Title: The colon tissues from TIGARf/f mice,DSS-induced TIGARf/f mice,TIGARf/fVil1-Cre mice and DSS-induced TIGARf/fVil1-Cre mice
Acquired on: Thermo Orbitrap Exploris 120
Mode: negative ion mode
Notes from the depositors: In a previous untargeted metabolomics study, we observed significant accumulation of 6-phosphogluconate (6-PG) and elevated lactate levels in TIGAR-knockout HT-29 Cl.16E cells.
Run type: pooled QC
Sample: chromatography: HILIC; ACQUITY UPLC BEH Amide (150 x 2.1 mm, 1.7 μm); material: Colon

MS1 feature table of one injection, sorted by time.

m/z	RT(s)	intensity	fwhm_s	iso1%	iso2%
578.973	198	2.3e4	4	-	-
469.035	198	2.3e4	5	-	-
545.901	198	2.0e4	3	-	-
714.508	199	7.5e4	3	42	-
480.273	199	4.7e4	5	-	-
712.493	199	3.5e4	3	44	-
834.585	199	2.0e4	3	-	-
716.524	199	4.6e4	4	36	-
508.305	201	3.7e4	4	29	12
708.446	201	4.2e4	7	-	-
459.970	201	2.4e4	11	-	-
506.289	202	2.2e4	3	32	-
441.942	202	2.4e4	12	-	-
735.458	204	3.2e4	5	-	-
480.273	205	2.5e4	3	24	-
555.273	208	7.8e4	2	34	-
735.457	208	3.2e4	2	38	-
633.317	208	2.3e4	2	31	-
694.431	208	2.0e4	9	41	-
630.342	208	1.1e5	2	34	-
632.357	208	3.2e4	2	32	10
531.274	209	2.7e4	2	30	-
491.866	209	2.3e4	2	-	-
490.867	209	2.3e4	2	-	-
492.864	209	2.0e4	2	-	-
608.357	209	3.9e4	2	29	-
466.120	210	2.3e4	5	21	-
679.395	210	2.1e4	7	-	-
509.289	211	4.0e4	2	23	-
606.341	211	2.6e4	2	35	-
582.342	212	3.3e4	2	31	-
630.342	212	9.2e4	2	33	-
632.357	212	2.6e4	2	31	-
622.373	212	2.0e4	3	35	-
420.151	212	3.3e4	7	20	-
608.357	212	3.2e4	2	30	13
408.114	213	8.7e4	2	17	4
507.273	213	4.5e4	2	26	-
483.273	214	3.5e4	2	25	-
557.287	214	3.5e4	5	37	-
443.171	214	2.8e4	5	25	-
620.357	214	2.8e4	2	33	-
606.341	214	2.3e4	2	30	-
596.357	214	1.1e5	2	32	7
559.304	214	2.6e4	2	29	-
582.342	214	2.9e4	2	37	19
484.364	214	2.0e4	4	28	-
652.383	216	5.4e4	5	34	7
610.300	216	2.1e4	6	31	-
556.304	216	2.2e5	2	30	5
531.273	216	9.3e4	2	28	-
468.093	216	4.6e4	9	18	-
421.110	216	3.9e4	3	16	-
727.453	216	2.3e4	2	39	35
511.304	217	7.4e4	2	27	5
425.104	217	5.4e4	2	18	-
754.472	217	3.2e4	2	37	18
532.303	217	3.0e4	4	18	-
533.288	217	4.5e4	2	23	-
458.348	217	2.1e4	3	32	-
634.276	217	2.1e4	4	44	-
509.288	218	1.5e5	4	28	-
554.288	218	8.0e4	5	-	-
471.311	218	3.1e4	5	35	-
530.288	218	1.4e5	4	20	-
610.275	218	6.2e4	4	30	10
613.251	218	3.9e4	4	28	-
586.232	218	2.2e4	2	-	-
686.262	218	2.1e4	2	35	-
742.550	218	2.1e4	4	38	-
787.596	219	3.7e4	5	59	-
588.292	219	2.0e4	2	-	-
507.272	219	1.4e5	2	28	-
747.566	219	2.7e4	4	-	-
526.257	220	3.3e4	3	32	-
467.301	220	8.7e4	4	33	-
733.550	220	4.6e4	3	41	9
489.283	220	4.3e4	4	27	-
450.285	220	2.8e4	3	34	-
552.330	220	2.4e4	4	40	-
764.555	220	2.1e4	4	-	-
504.273	220	9.8e4	3	25	-
497.167	220	4.0e4	5	26	-
744.565	220	2.4e4	4	39	-
480.273	221	5.5e4	4	27	-
443.171	222	2.1e4	4	35	-
487.132	222	2.0e4	2	-	-
401.051	223	4.0e4	3	-	-
426.007	223	2.3e4	2	-	-
508.011	223	2.1e4	2	-	-
407.055	223	2.1e4	2	-	-
423.033	223	7.8e4	3	-	-
505.037	223	4.0e4	2	-	-
429.050	223	3.4e4	3	-	-
566.382	223	3.5e4	1	29	-
630.378	223	2.8e4	1	-	-
754.471	224	9.1e4	2	-	-
428.086	224	1.5e5	9	-	-
727.452	224	8.2e4	2	-	-
564.367	225	8.3e4	2	-	-
795.475	225	7.0e4	4	-	-
822.495	225	1.6e5	4	43	-
762.513	225	1.5e5	3	-	-
771.432	225	1.3e5	3	-	-
736.481	225	1.1e5	4	-	-
837.443	225	1.1e5	3	-	-
607.509	225	7.9e4	4	-	-
418.096	226	1.9e5	4	-	-
509.344	226	1.7e5	3	-	-
811.370	226	1.0e5	3	-	-
895.507	226	1.0e5	3	-	-
805.408	226	8.3e4	5	-	-
638.439	227	1.5e5	3	-	-
563.346	227	1.2e5	2	-	-
634.408	227	9.2e4	3	-	-
397.005	228	8.0e4	2	-	-
399.979	228	4.5e4	2	-	-
581.322	228	6.1e4	2	-	-
405.264	229	1.9e5	4	24	-
497.288	229	1.4e5	9	-	-
552.309	229	7.3e4	2	-	-
591.377	229	5.4e4	2	-	-
534.356	229	5.3e4	2	-	-
730.308	229	2.8e4	2	-	-
479.278	230	1.7e5	8	23	-
609.330	230	6.9e4	2	-	-
933.187	230	2.1e5	3	62	-
466.090	230	1.8e5	2	61	-
605.321	230	9.8e4	3	-	-
716.322	230	9.7e4	2	-	-
578.301	230	8.9e4	3	-	-
646.339	230	8.2e4	2	-	-
798.324	230	7.0e4	2	-	-
616.290	230	6.9e4	3	-	-
828.386	230	6.9e4	2	-	-
594.377	230	6.9e4	3	-	-
411.317	230	6.4e4	20	-	-
477.261	230	5.8e4	3	-	-
514.325	230	5.6e4	6	-	-
656.309	230	5.3e4	2	-	-
467.349	230	3.1e4	9	-	-
680.354	231	2.4e5	3	31	-
528.309	231	2.3e5	4	34	-
667.355	231	2.0e5	3	33	-
822.369	231	1.5e5	3	39	-
724.388	231	1.4e5	3	57	-
643.310	231	1.2e5	3	-	-
758.338	231	9.7e4	3	74	110
684.348	231	9.3e4	3	48	-
722.336	231	8.6e4	3	-	-
749.356	231	8.4e4	3	-	-
762.354	231	8.3e4	3	-	-
743.339	231	6.4e4	2	-	-
725.311	231	4.5e4	3	-	-
424.212	231	3.3e4	4	-	-
463.011	231	3.1e4	4	-	-
610.373	231	2.0e5	2	48	-
744.364	231	6.7e4	2	-	-
825.343	231	4.8e4	2	-	-
645.306	231	4.4e4	2	-	-
726.352	231	3.9e4	2	-	-
765.332	231	3.8e4	2	-	-
613.462	231	3.5e4	4	-	-
650.366	232	9.9e4	3	-	-
530.322	232	7.6e4	3	-	-
494.325	232	2.3e5	3	-	-
551.347	232	1.3e5	2	-	-
643.089	232	4.8e4	24	-	-
765.512	233	2.3e5	5	42	-
566.345	233	1.7e5	2	-	-
737.298	233	6.6e4	3	-	-
488.315	233	4.9e4	2	-	-
731.309	234	1.2e5	3	-	-
392.119	234	1.2e5	3	-	-
615.280	234	1.2e5	4	-	-
564.330	234	1.2e5	2	-	-
694.307	234	1.1e5	4	-	-
732.307	234	1.1e5	3	-	-
736.334	234	1.0e5	3	37	-
485.092	234	1.0e5	7	-	-
664.344	234	9.8e4	6	-	-
618.308	234	9.3e4	3	-	-
770.293	234	8.7e4	4	-	-
492.345	234	8.5e4	3	-	-
642.300	234	6.6e4	4	-	-
686.351	234	6.6e4	3	-	-
471.335	234	6.1e4	4	-	-
803.331	234	5.8e4	3	-	-
797.309	234	5.8e4	4	-	-
816.329	234	5.6e4	3	-	-
427.285	234	5.5e4	4	-	-
402.163	234	4.8e4	5	-	-
500.200	234	4.3e4	6	-	-
489.285	234	3.9e4	4	-	-
514.349	234	3.8e4	4	-	-
419.100	234	2.4e4	4	-	-
696.357	234	2.2e5	4	58	26
957.631	234	2.2e5	3	46	-
498.354	234	1.8e5	6	34	17
425.122	234	1.6e5	7	-	-
